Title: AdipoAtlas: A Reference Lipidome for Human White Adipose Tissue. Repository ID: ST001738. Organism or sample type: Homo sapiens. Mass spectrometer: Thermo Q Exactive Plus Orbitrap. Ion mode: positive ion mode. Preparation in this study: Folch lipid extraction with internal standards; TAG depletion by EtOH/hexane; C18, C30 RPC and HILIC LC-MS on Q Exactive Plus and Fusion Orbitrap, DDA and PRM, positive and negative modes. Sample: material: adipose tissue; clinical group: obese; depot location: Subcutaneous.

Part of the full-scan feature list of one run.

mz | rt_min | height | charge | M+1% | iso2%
158.027 | 15.95 | 1.4e7 | 1 | 7 | -
198.185 | 15.96 | 1.3e7 | - | - | -
570.547 | 16.04 | 9.5e6 | 1 | 41 | 7
756.553 | 16.04 | 8.8e6 | 1 | 44 | 11
216.085 | 16.06 | 9.5e6 | - | - | -
144.982 | 16.06 | 8.7e6 | - | - | -
536.504 | 16.15 | 1.0e7 | 1 | 36 | 8
369.351 | 16.15 | 9.4e6 | 1 | 30 | 5
703.574 | 16.16 | 3.7e8 | 1 | 43 | 10
184.073 | 16.16 | 1.8e7 | 1 | 5 | -
806.569 | 16.17 | 3.6e7 | 1 | 50 | 12
725.556 | 16.18 | 7.4e7 | 1 | 41 | 10
764.558 | 16.23 | 1.3e7 | 1 | 44 | 9
1406.141 | 16.23 | 8.9e6 | 1 | 84 | 44
158.027 | 16.25 | 1.4e7 | - | - | -
198.185 | 16.26 | 1.2e7 | - | - | -
144.982 | 16.26 | 7.7e6 | 1 | 6 | -
198.185 | 16.34 | 1.2e7 | - | - | -
144.982 | 16.34 | 7.8e6 | - | - | -
738.646 | 16.34 | 3.0e7 | 1 | 41 | 10
706.538 | 16.37 | 3.1e7 | 1 | 42 | 9
158.027 | 16.40 | 1.3e7 | - | - | -
198.185 | 16.42 | 1.3e7 | - | - | -
100.076 | 16.42 | 7.7e6 | - | - | -
754.535 | 16.45 | 8.7e6 | 1 | 46 | -
729.590 | 16.46 | 1.6e7 | 1 | 46 | 12
144.982 | 16.47 | 6.3e6 | - | - | -
732.553 | 16.49 | 1.3e8 | 1 | 45 | 11
144.982 | 16.55 | 6.6e6 | - | - | -
782.569 | 16.56 | 2.3e8 | 1 | 49 | 13
198.185 | 16.57 | 1.2e7 | - | - | -
808.584 | 16.60 | 4.2e7 | 1 | 52 | -
804.551 | 16.60 | 1.5e7 | 1 | 47 | 9
216.085 | 16.65 | 8.9e6 | - | - | -
198.185 | 16.68 | 1.3e7 | - | - | -
100.076 | 16.68 | 8.3e6 | - | - | -
556.530 | 16.69 | 1.3e7 | - | - | -
216.085 | 16.72 | 8.2e6 | - | - | -
781.554 | 16.76 | 1.2e7 | - | - | -
790.574 | 16.76 | 9.3e6 | 1 | 51 | -
758.569 | 16.77 | 4.7e8 | 1 | 47 | 12
784.585 | 16.78 | 7.5e7 | 1 | 49 | 13
216.085 | 16.80 | 9.0e6 | - | - | -
780.551 | 16.83 | 2.6e7 | - | - | -
705.590 | 16.83 | 1.7e7 | 1 | 41 | -
198.185 | 16.85 | 1.3e7 | - | - | -
198.185 | 16.92 | 1.3e7 | - | - | -
100.076 | 16.92 | 7.2e6 | - | - | -
144.982 | 16.94 | 6.8e6 | - | - | -
158.027 | 16.95 | 1.4e7 | - | - | -
144.982 | 16.98 | 6.8e6 | - | - | -
144.982 | 17.05 | 6.4e6 | - | - | -
753.613 | 17.09 | 2.0e8 | 1 | 44 | 11
663.453 | 17.09 | 6.2e7 | 1 | 46 | 12
775.594 | 17.09 | 1.3e7 | - | - | -
680.480 | 17.09 | 1.2e7 | 1 | 49 | 11
752.607 | 17.09 | 1.2e7 | - | - | -
720.553 | 17.09 | 7.1e6 | 1 | 46 | 13
690.543 | 17.09 | 6.6e6 | 1 | 42 | 13
716.558 | 17.15 | 1.2e7 | 1 | 43 | 12
766.574 | 17.16 | 1.6e8 | 1 | 49 | 13
746.569 | 17.16 | 8.5e6 | 1 | 46 | -
792.589 | 17.23 | 3.3e7 | 1 | 52 | -
788.556 | 17.23 | 1.3e7 | 1 | 51 | 12
158.027 | 17.27 | 1.4e7 | - | - | -
144.982 | 17.27 | 6.2e6 | - | - | -
198.185 | 17.30 | 1.3e7 | - | - | -
582.509 | 17.32 | 6.7e6 | 1 | 36 | 9
198.185 | 17.34 | 1.2e7 | - | - | -
724.527 | 17.36 | 2.5e7 | - | - | -
158.027 | 17.36 | 1.7e7 | - | - | -
725.530 | 17.41 | 1.1e7 | 1 | 26 | -
750.543 | 17.41 | 9.1e6 | - | - | -
794.605 | 17.43 | 2.6e7 | 1 | 52 | 14
742.574 | 17.44 | 1.0e8 | 1 | 46 | 11
768.590 | 17.44 | 5.3e7 | 1 | 50 | 13
764.556 | 17.44 | 1.1e7 | 1 | 41 | -
144.982 | 17.45 | 6.4e6 | - | - | -
198.185 | 17.49 | 1.4e7 | - | - | -
538.519 | 17.49 | 8.0e6 | 1 | 34 | -
100.076 | 17.49 | 7.7e6 | - | - | -
158.027 | 17.50 | 1.5e7 | - | - | -
216.085 | 17.51 | 1.1e7 | - | - | -
144.982 | 17.51 | 7.0e6 | - | - | -
144.982 | 17.57 | 6.8e6 | - | - | -
810.600 | 17.58 | 7.8e6 | - | - | -
144.982 | 17.63 | 6.6e6 | - | - | -
590.512 | 17.64 | 8.9e6 | 1 | 35 | 7
770.605 | 17.67 | 1.2e7 | 1 | 50 | 13
834.600 | 17.67 | 9.3e6 | 1 | 55 | -
568.530 | 17.67 | 7.5e6 | 1 | 39 | 8
550.519 | 17.67 | 7.2e6 | 1 | 43 | 8
744.590 | 17.73 | 2.7e7 | 1 | 47 | 12
100.076 | 17.73 | 6.7e6 | - | - | -
184.073 | 17.76 | 6.5e6 | - | - | -
731.606 | 17.80 | 4.6e7 | 1 | 45 | 10
734.569 | 17.81 | 1.3e8 | 1 | 43 | 10
763.594 | 17.81 | 1.1e7 | - | - | -
184.073 | 17.81 | 8.3e6 | - | - | -
760.584 | 17.86 | 5.5e8 | 1 | 46 | 12
